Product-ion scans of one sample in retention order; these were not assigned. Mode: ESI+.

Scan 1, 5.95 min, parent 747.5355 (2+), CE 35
133.0861:100 177.1124:53 173.4573:48 221.1387:26 341.3424:18 184.0737:17 199.1258:13 309.1919:11 134.0893:8 243.1517:8 385.3691:8 1212.8717:8 1004.6190:8 397.2440:8 155.0990:7 960.5948:7 739.5276:7 173.4666:7 283.1760:7 353.2183:6 1137.7017:6 1213.8824:6 1257.9094:6 131.0706:6 916.5703:6 491.4348:6 229.6514:6 1169.8606:6 175.0971:5 355.7925:5 265.1649:5 1124.8260:5 265.6658:5 1300.9293:5 724.4495:5 178.1155:5

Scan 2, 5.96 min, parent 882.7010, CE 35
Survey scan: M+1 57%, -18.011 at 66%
768.5127:100 109.1011:92 95.0855:89 493.3885:88 589.4830:81 227.2016:74 277.2159:71 93.0699:54 537.8103:50 107.0856:43 105.0702:40 227.1276:39 214.9705:38 253.9069:38 263.7449:37 203.9740:36 194.9466:35 191.8390:33 135.1172:32 91.0544:32 223.8841:31 147.1172:31 119.0855:30 111.0916:30

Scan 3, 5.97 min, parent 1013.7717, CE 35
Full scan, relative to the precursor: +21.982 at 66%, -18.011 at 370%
579.3862:100 109.1013:84 710.5966:83 795.6780:80 365.8608:71 107.0857:66 413.0700:65 402.0764:61 785.5989:59 141.1283:47

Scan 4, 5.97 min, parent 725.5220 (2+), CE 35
133.0860:100 177.1124:44 173.4644:30 173.4546:27 341.3424:23 221.1386:21 725.5233:16 385.3679:15 199.1256:11 916.5708:11 1080.8029:10 175.0968:9 1125.8276:9 134.0898:9 1212.8661:8 1256.9030:8 239.1496:8 1213.8811:8 960.5990:8 1168.8489:8 917.5801:7 1081.7925:7 1169.8566:7 784.4879:7 265.1652:7 243.1513:7 342.3452:7 1083.9871:6 207.6387:6 397.2439:6 353.2173:6 553.5550:6 828.5195:6 319.0041:6 355.2404:6 161.1175:5

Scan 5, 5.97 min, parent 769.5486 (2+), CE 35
173.4610:100 133.0860:90 177.1123:45 769.5499:38 341.3424:22 221.1387:19 385.3692:19 1048.6455:12 309.1905:11 229.6520:10 1136.6987:10 265.1646:10 513.3901:9 566.6801:8 343.3789:8 915.3987:8 332.4986:8 534.2919:8 679.0555:8 199.1261:7 699.7674:7 338.7370:7 168.4889:7 159.5598:6 155.0995:6 134.2654:6 142.8282:5 149.8476:5 133.1637:5

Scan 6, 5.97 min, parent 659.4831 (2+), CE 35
173.4596:100 133.0860:79 177.1124:31 221.1383:20 651.4726:17 199.1253:15 243.1516:10 265.1654:10 134.0894:9 341.3414:9 1037.7712:8 873.5450:8 481.1429:8 175.0968:8 491.8189:8 922.6395:7 348.6367:7 198.2208:7 117.0911:6 218.2666:6 218.6676:6 188.4298:6 256.6904:6 370.3528:6 136.0627:6 221.2354:6 132.8199:6 182.8402:5 133.0180:5 131.0704:5 129.3428:4 134.7401:4

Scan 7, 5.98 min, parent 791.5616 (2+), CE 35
133.0860:100 173.4559:73 177.1123:43 173.4654:31 339.2903:26 341.3437:21 199.1254:17 221.1382:15 175.0966:12 1332.2374:11 257.6544:11 1043.0375:11 789.9901:11 323.2983:11 598.7569:11 599.6805:11 467.2899:11 351.5848:11 428.2779:10 405.7678:10 452.1292:10 265.1652:10 690.9492:10 278.3566:10 209.1335:10 433.9616:9 252.3290:9 166.7920:9 157.0917:9 140.0105:8 135.8909:7

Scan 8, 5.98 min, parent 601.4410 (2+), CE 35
133.0860:100 173.4590:77 177.1124:50 221.1387:27 199.1251:15 265.1651:11 723.4417:10 353.2175:10 679.4150:10 309.1909:9 357.3384:9 635.3832:9 295.1277:8 229.6520:8 342.7274:8 216.2859:8 301.3251:8 308.5717:7 117.0911:7 270.9167:7 284.3908:7 203.9931:7 151.8462:7 206.0081:6 116.8182:5

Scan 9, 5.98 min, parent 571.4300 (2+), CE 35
133.0860:100 177.1122:56 173.4628:40 554.4346:40 221.1387:29 147.3587:25 372.2307:18 341.3426:17 428.2628:16 117.0910:16 353.2171:15 679.4128:14 635.3856:14 591.3608:13 173.4535:12 740.4659:12 371.2283:11 147.3673:11 993.7576:11 767.4665:10 147.3474:10 267.3589:10 199.1256:10 147.3769:9 652.4147:9 428.7662:9 147.3380:9 469.7997:8 841.7260:8 229.6529:8 477.4921:8 265.1643:8 134.0896:8 306.6176:8 266.2581:7 123.3904:7

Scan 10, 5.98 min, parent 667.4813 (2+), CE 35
133.0860:100 173.4563:69 177.1124:44 221.1388:23 173.4659:22 313.3104:14 357.3364:13 265.1649:12 199.1260:11 658.9669:10 784.4890:10 134.0894:10 1008.7380:9 659.4661:9 1053.7731:9 397.2463:8 309.1907:8 1180.4683:7 1048.6455:7 667.4819:7 984.5702:7 381.1476:6 683.6557:6 231.8597:6 201.6005:6 131.0708:5

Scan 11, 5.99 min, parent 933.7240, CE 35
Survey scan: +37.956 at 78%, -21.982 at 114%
880.6733:100 293.2106:75 590.4886:63 783.7862:62 95.0857:60 845.6037:59 277.2173:59 121.1013:58 574.4941:55 890.6665:54 151.1118:53 289.1794:52 135.1168:52 668.8004:49 757.5646:49 107.0854:48 190.1519:46 325.6537:46 137.0959:45 119.0857:44 159.1173:44 166.1044:43 266.9263:42 136.8224:38 134.1156:38 139.0505:38 105.0697:37 111.0605:35 109.1015:33 108.1050:29 110.0336:27 107.1454:27

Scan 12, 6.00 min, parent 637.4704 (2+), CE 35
133.0860:100 177.1123:46 173.4584:44 147.3586:21 221.1388:14 341.3423:14 117.0911:12 872.5413:12 147.3491:12 147.3394:9 147.3682:9 649.6840:8 147.3786:8 828.5156:8 309.1907:8 811.4925:8 494.3010:8 992.7397:8 231.6508:8 365.7117:7 1013.2354:7 361.6808:7 441.4986:7 1006.3979:7 621.0359:7 199.1251:7 247.2226:6 382.3604:6 207.8100:6 226.4894:6 131.0704:6 124.0810:6 147.3887:6 158.6234:5 136.1433:5 140.2626:5

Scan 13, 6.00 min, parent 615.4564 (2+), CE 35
133.0860:100 173.4634:62 177.1124:43 173.4540:30 221.1387:28 341.3433:14 811.4890:13 265.1648:12 696.4385:11 117.0910:9 1056.8213:9 134.0895:8 397.2414:8 891.4070:8 199.1256:8 303.3695:7 205.4034:7 192.2755:7 287.2684:7 139.1397:6 161.6048:6 145.0365:6 144.8919:5 121.1277:5 120.7099:5 124.4863:5

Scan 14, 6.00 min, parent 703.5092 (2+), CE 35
133.0860:100 177.1123:44 184.0735:41 173.4636:35 221.1386:28 173.4540:21 341.3423:17 131.0704:11 199.1256:11 243.1521:11 309.1903:10 385.3674:9 265.1649:9 1169.8508:8 1036.7740:8 1080.8044:8 855.5120:7 397.2441:7 1168.8553:7 175.0970:7 353.2180:7 694.9956:6 812.4984:6 1125.8313:6 916.5662:6 554.4191:6 283.1758:6 686.5117:5 134.0892:5 872.5411:5 342.3471:5 1125.2057:5 258.1597:5 627.6725:5 178.1165:5 476.2177:4

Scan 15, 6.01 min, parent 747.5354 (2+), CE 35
133.0860:100 177.1124:49 173.4579:43 747.5410:33 221.1389:19 147.3559:18 199.1252:15 175.0968:12 1212.8837:11 147.3651:11 341.3426:11 397.2452:10 1257.9028:9 147.3445:9 1036.7812:8 219.1230:8 526.5778:8 960.5891:8 283.1761:8 916.5724:8 147.3843:8 739.0164:7 961.2391:7 134.0895:7 309.1914:7 459.9430:7 147.3259:7 131.0706:7 450.2887:7 730.5384:7 376.4501:6 700.9730:6 592.3592:6 563.9100:6 306.3131:6 207.8020:6

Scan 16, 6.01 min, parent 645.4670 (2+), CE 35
133.0859:100 177.1123:51 173.4556:34 576.5081:29 221.1389:26 482.3933:23 173.4651:18 199.1257:16 637.4573:13 313.3102:13 357.3368:12 313.2745:11 117.0909:11 636.9540:10 314.2771:10 243.1519:9 229.6518:9 784.4906:8 134.0896:8 283.1760:8 872.5447:8 1140.8171:8 353.2175:7 628.4761:7 1052.7639:7 131.0702:7 1008.7371:7 828.5198:7 460.2849:7 965.7169:6 314.3139:6 1009.7342:6 811.4888:6 221.6411:6 459.2805:6 628.2477:6

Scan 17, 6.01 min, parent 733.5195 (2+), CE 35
133.0860:100 173.4561:57 177.1124:48 221.1385:32 173.4656:21 313.3104:21 357.3369:17 199.1255:13 353.2181:12 1317.9174:9 131.0702:8 265.1648:8 207.6385:8 1229.8705:8 725.0035:8 175.0965:8 876.6630:7 548.3376:7 535.0354:7 1031.6232:7 1136.7025:7 1140.8169:7 1096.7898:7 134.0890:7 741.4661:6 155.0988:6 697.9722:6 238.0922:5 291.0104:5 213.3934:5 178.1149:5 144.3575:5 177.5636:5 138.8438:4 172.8152:4 135.2123:4

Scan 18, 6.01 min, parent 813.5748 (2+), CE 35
813.5844:100 173.4576:94 177.1123:58 725.4951:29 227.1282:24 221.1387:23 341.3426:20 483.3671:20 498.3888:20 173.4669:17 494.3568:14 497.3828:13 576.5048:13 760.6160:13 484.3708:13 522.3874:13 385.3682:13 732.5922:12 313.2739:11 1004.6206:11 602.5267:10 1578.8933:10 353.2188:10 662.8035:10 433.1628:10 412.2907:10 695.1220:10 615.9846:9 300.4690:9 237.9533:9 184.0738:9 236.2657:8

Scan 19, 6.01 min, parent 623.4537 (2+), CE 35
133.0860:100 177.1122:45 221.1387:22 589.4839:18 173.4644:17 173.4547:16 199.1255:16 147.3615:15 147.3509:15 313.3106:15 117.0910:14 1008.7412:12 309.1910:12 872.5430:11 357.3377:10 265.1651:10 397.2437:9 1052.7677:9 147.3408:9 147.3721:8 811.4874:8 784.4856:7 175.0966:7 855.5175:7 623.4558:7 723.4396:7 614.9388:7 283.1756:7 134.0891:6 679.4130:6 243.1516:6 353.2177:6 965.7155:6 494.2964:6 916.5605:6 411.1914:6

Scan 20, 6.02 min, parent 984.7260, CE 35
897.6431:100 967.7217:34 673.5020:20 703.4771:13 353.2304:8 615.3909:7 655.4922:6 855.5957:6 869.6461:6 109.1013:5 616.4999:5 335.2189:5 277.2168:4 725.4621:4 487.5059:3 671.4824:3 701.4587:3 317.2088:3 369.2238:3 622.2125:3 887.0372:3 968.7356:3 324.9164:3 107.0857:3 549.5669:3 238.1291:3 131.0857:3 105.0701:3 224.0839:2 176.8898:2 143.0853:2

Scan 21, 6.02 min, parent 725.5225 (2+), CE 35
133.0860:100 177.1123:53 221.1387:31 173.4631:26 199.1255:17 717.5087:16 341.3427:14 265.1650:14 1168.8485:13 385.3691:13 173.4539:12 243.1518:12 309.1910:10 1080.7999:10 916.5701:9 1257.9020:9 725.5232:9 283.1755:9 1212.8800:9 899.5421:8 134.0894:7 1004.6194:7 960.5961:7 353.2187:7 131.0703:7 1301.9316:7 175.0962:6 397.2459:6 1169.8467:6 1005.6245:6 1256.9065:6 1031.6283:5 1084.3212:5 1048.6477:5 155.0989:5 943.5645:5

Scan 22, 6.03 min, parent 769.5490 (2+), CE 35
133.0860:100 173.4621:53 177.1123:52 221.1386:35 769.5496:21 341.3421:17 353.2172:14 265.1645:11 385.3694:10 199.1259:9 283.1760:9 602.5202:8 134.0893:8 916.5688:8 161.1175:7 309.1913:7 1004.6209:7 1257.9132:7 243.1520:7 397.2448:7 1048.6536:7 1124.8186:7 1092.6791:7 1213.8755:6 995.9972:6 829.5240:6 908.4816:6 131.0704:6 604.7524:6 879.6450:5 1301.9333:5 872.5389:5 1136.7007:5 592.4947:5 532.8945:5 355.7589:5

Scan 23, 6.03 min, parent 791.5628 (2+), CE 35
133.0859:100 173.4578:56 177.1123:42 221.1386:20 339.2900:13 265.1642:11 783.5483:10 783.0457:9 341.3417:8 1092.6749:7 309.1922:7 353.2192:7 199.1251:7 1124.8245:7 586.4767:6 1345.9498:6 134.0890:6 385.3684:6 969.1464:6 283.1745:6 354.6807:6 615.4980:6 825.1137:6 592.3559:6 1168.8475:5 1020.8638:5 993.2821:5 478.1714:5 1534.7694:5 243.1505:5 175.0964:5 188.1303:5 207.6389:5 434.3985:5 163.4057:4 218.5694:4

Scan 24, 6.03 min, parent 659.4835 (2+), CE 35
173.4585:100 133.0860:97 177.1124:49 221.1385:26 117.0910:16 199.1261:14 1081.8223:12 348.9720:12 414.2722:11 134.0895:11 746.1541:11 341.3419:11 287.3877:11 599.1680:11 322.5683:10 221.6402:10 299.7878:10 389.1640:9 501.0853:9 248.8624:9 186.0047:9 212.6622:9 172.4642:9 131.0701:8 165.8498:8

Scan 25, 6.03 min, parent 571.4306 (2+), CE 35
133.0859:100 173.4555:68 177.1124:43 173.4650:42 221.1387:26 554.4346:22 341.3430:12 131.0703:12 372.2337:11 740.4685:11 199.1253:10 652.4107:10 155.0995:9 948.7216:9 872.1364:9 905.7043:9 869.2322:9 679.4069:8 219.0997:8 972.2426:8 134.0887:7 153.1016:6 136.7788:6 139.6306:6 111.1171:5 113.5656:5 122.5895:5 120.0313:4

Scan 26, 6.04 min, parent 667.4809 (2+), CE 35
133.0860:100 177.1124:53 173.4560:49 221.1387:30 199.1256:20 173.4657:19 357.3370:15 229.6520:14 1096.7877:12 243.1516:11 283.1754:11 784.4899:11 313.3111:10 309.1912:9 1052.7676:9 667.4797:9 265.1653:8 1009.7382:8 916.5670:8 1008.7404:8 872.5464:8 175.0969:7 658.9661:7 161.1174:7 1053.7697:7 960.5907:7 920.6902:7 965.7126:7 1004.6262:6 251.6648:6 546.8408:6 327.2024:6 1184.8434:6 397.2458:6 679.4117:6 131.0703:6

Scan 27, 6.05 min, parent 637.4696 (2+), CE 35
133.0860:100 173.4557:86 177.1123:56 173.4652:45 221.1385:38 993.7460:17 1081.7987:17 342.3457:15 199.1250:11 117.0911:10 385.3704:10 298.3203:10 629.4578:9 178.1160:9 1259.5964:9 680.4122:9 134.0891:9 785.4898:9 253.8955:9 485.6408:8 503.3187:8 703.6812:8 315.1667:8 215.6418:7 131.0703:7 233.6955:7 194.4606:7 238.4621:7 145.0954:7 149.1400:6 126.0638:6 117.5321:6 114.5925:6 134.3504:6 122.9821:6 131.2373:5

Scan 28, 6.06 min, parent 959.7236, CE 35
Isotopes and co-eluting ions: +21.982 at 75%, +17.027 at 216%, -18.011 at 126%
959.7146:100 871.6270:35 941.7064:14 647.4861:6 353.2312:4 703.4759:4 785.5867:3 293.2112:3 630.4808:3 629.4774:3 841.6174:3 615.3896:3 289.1799:3 277.2174:3 859.6355:2 642.4456:2 660.4551:2 843.6051:2 541.3850:2 899.6527:2 885.6388:2 121.1013:2 645.4723:1 849.1335:1 906.6909:1 363.2156:1 589.4849:1 631.4896:1 819.6000:1 109.1011:1 468.3817:1 644.4630:1 351.2160:1 261.7188:1 335.2189:1 613.4813:1

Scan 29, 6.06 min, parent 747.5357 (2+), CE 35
133.0860:100 177.1124:60 221.1387:34 173.4561:26 960.5947:14 341.3414:14 739.5244:13 243.1515:13 199.1259:13 385.3696:12 397.2433:11 147.3621:11 147.3532:11 353.2176:10 1004.6127:10 173.4653:9 872.5407:9 1213.8751:9 1169.8549:9 730.5441:9 1124.8276:8 1257.9041:8 1037.7849:8 131.0704:8 147.3423:8 309.1912:8 1212.8811:8 1092.6713:8 916.5692:7 175.0966:7 207.6386:7 1168.8527:7 134.0895:7 147.3740:7 612.8793:7 147.3816:7

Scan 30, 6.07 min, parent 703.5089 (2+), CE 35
133.0860:100 173.4587:75 177.1124:39 221.1387:31 184.0736:25 341.3425:19 353.2178:16 243.1518:14 309.1907:13 1036.7747:11 1080.7919:11 1048.6511:10 1168.8534:10 423.7223:10 229.6514:9 131.0703:9 199.1255:9 134.0893:8 1169.8546:8 1004.6359:8 265.1663:7 532.0424:7 687.1810:7 283.1770:7 381.0948:7 384.9387:7 156.0277:6 179.6200:6 322.3320:6 177.1881:6 287.7834:6 178.1157:6 123.9678:6 154.4121:5 147.4312:5 129.9164:5

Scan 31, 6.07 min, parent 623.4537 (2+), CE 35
133.0860:100 173.4607:69 177.1124:46 221.1387:28 199.1254:13 117.0910:13 1009.7432:12 614.9418:9 309.1911:9 872.5436:9 1008.7489:9 283.1756:9 828.5178:8 723.4418:7 357.3369:7 243.1522:7 964.7115:7 313.3115:7 784.4962:7 397.2451:7 920.6907:7 353.2193:7 265.1643:6 868.2055:6 1216.5264:6 739.6094:6 838.4301:6 472.1386:6 440.7131:6 963.6883:6 131.0703:6 613.2848:5 873.5353:5 175.0969:5 702.3002:5 309.9922:5

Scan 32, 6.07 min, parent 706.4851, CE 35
89.0603:100 661.5073:63 405.2667:42 133.0873:37 147.8291:31

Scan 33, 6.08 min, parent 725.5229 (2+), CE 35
133.0859:100 177.1123:58 173.4595:52 221.1387:30 341.3422:14 725.5215:14 385.3695:13 131.0704:13 199.1251:12 717.0067:10 1124.8245:10 828.5184:10 309.1913:10 1168.8558:10 1080.7983:9 1256.9060:9 717.5136:9 916.5632:7 243.1517:7 229.6520:7 784.4892:7 1257.9092:7 175.0966:7 353.2195:6 1036.7666:6 265.1652:6 960.5919:6 767.4600:6 1301.9244:6 134.0892:6 872.5461:6 1005.6251:5 1212.8728:5 297.3148:5 397.2451:5 155.0992:5

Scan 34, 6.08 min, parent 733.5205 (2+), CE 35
133.0860:100 177.1123:61 173.4579:57 221.1386:27 313.3102:14 199.1254:12 309.1912:12 357.3373:12 175.0966:11 283.1756:10 265.1654:9 725.5082:9 1141.8116:9 1140.8203:8 725.0066:7 353.2185:7 961.5967:6 131.0701:6 229.6517:6 441.2710:6 219.1227:6 547.3344:6 548.3362:6 134.0894:6 899.5523:6 960.5910:6 1048.6414:5 716.5287:5 1228.8608:5 872.5477:5 161.1176:5 1273.8998:5 1008.7391:5 1185.8464:5 1096.7949:5 184.0737:5

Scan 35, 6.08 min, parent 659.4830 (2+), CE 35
133.0860:100 177.1122:59 173.4556:41 173.4650:23 221.1384:18 341.3422:17 309.1913:17 494.3919:16 642.4874:15 872.5436:12 385.3682:10 828.5204:10 243.1523:10 960.5963:10 117.0909:10 1036.7733:10 651.4689:9 992.7365:9 131.0702:8 265.1666:8 696.4376:8 1030.2351:8 1125.8328:8 199.1255:8 155.0996:7 975.7206:7 650.9683:7 178.1156:7 134.0894:7 175.0969:7 1037.7693:7 428.8307:7 459.2767:6 456.9639:6 221.6406:6 524.8212:6

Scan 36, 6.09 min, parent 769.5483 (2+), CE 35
173.4594:100 133.0860:95 177.1123:42 221.1385:26 769.5467:16 341.3432:13 761.5331:12 243.1519:12 455.3374:10 1048.6393:9 1213.8722:8 199.1256:8 297.3148:8 1301.9385:8 397.2448:8 353.2162:8 247.0667:7 365.4086:7 418.3180:7 156.3021:6 275.4226:6 155.0995:6 183.1832:6 154.8195:5

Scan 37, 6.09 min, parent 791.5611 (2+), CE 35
133.0860:100 177.1124:57 173.4547:32 173.4644:31 221.1385:24 1168.8524:10 175.0966:10 1169.8608:9 783.5511:9 341.3424:9 1180.7245:8 774.5663:8 309.1913:8 265.1646:7 199.1245:7 1344.9369:7 397.2463:7 495.1932:7 976.4061:7 134.0899:7 326.8522:6 372.8677:6 179.5420:6 161.1175:6 155.4312:6 199.6275:6 229.6513:6 398.7729:5 240.7538:5

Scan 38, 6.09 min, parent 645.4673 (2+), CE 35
133.0860:100 177.1123:43 576.5076:40 173.4555:32 147.3549:24 221.1386:22 173.4646:16 147.3651:15 313.2740:14 314.2780:14 337.2756:13 338.2777:11 313.3111:11 357.3370:10 785.4966:10 468.3763:10 872.5430:10 147.3457:9 866.3851:9 117.0911:9 353.2192:8 199.1252:8 147.4028:8 147.3750:8 131.0704:8 774.5234:7 137.1208:7 149.7342:7 147.4204:6 207.6387:6 147.3348:6 243.6659:6 210.8755:6 146.5958:6 143.8178:5 148.9643:5

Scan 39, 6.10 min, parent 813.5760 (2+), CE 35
813.5832:100 177.1123:64 173.4637:44 498.3883:42 221.1389:31 173.4542:25 497.3844:21 483.3690:20 522.3877:20 725.4982:19 760.6135:18 314.2779:15 199.1258:14 385.3717:14 227.1279:13 309.1913:12 745.5968:12 313.2733:11 353.2176:10 575.5035:10 175.0968:10 341.3416:10 1345.9624:10 1263.7938:10 1301.9340:10 467.3736:10 1344.9583:9 277.2173:9 434.4280:9 576.5076:9 1092.6665:9 924.8653:9 485.3796:8 229.6528:8 582.3130:7 208.9361:7

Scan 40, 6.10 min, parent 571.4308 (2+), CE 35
173.4601:100 133.0860:99 177.1124:66 221.1386:28 554.4354:19 428.2641:15 117.0910:14 679.4115:12 341.3426:12 562.9161:12 904.6988:11 652.4127:10 265.1646:10 635.3839:9 371.2296:9 784.4893:9 372.2327:9 199.1256:8 251.6662:8 591.3628:8 353.2191:8 397.2437:7 696.4403:7 199.6276:6 175.0963:6 341.6796:6 402.6344:6 124.0808:6 178.1161:6 276.9011:6 155.0995:6 134.0893:5 182.2996:5 122.7366:5 111.1170:5 114.8963:4

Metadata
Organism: Homo sapiens
Mass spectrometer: Obitrap ID-X Tribrid
Sample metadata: decomposition stage: Fresh; clinical group: deceased body donor; time: 2-10 days (fresh, pre-placement); method: reversed-phase C18, positive ESI, lipidomics; material: tibial bone
Data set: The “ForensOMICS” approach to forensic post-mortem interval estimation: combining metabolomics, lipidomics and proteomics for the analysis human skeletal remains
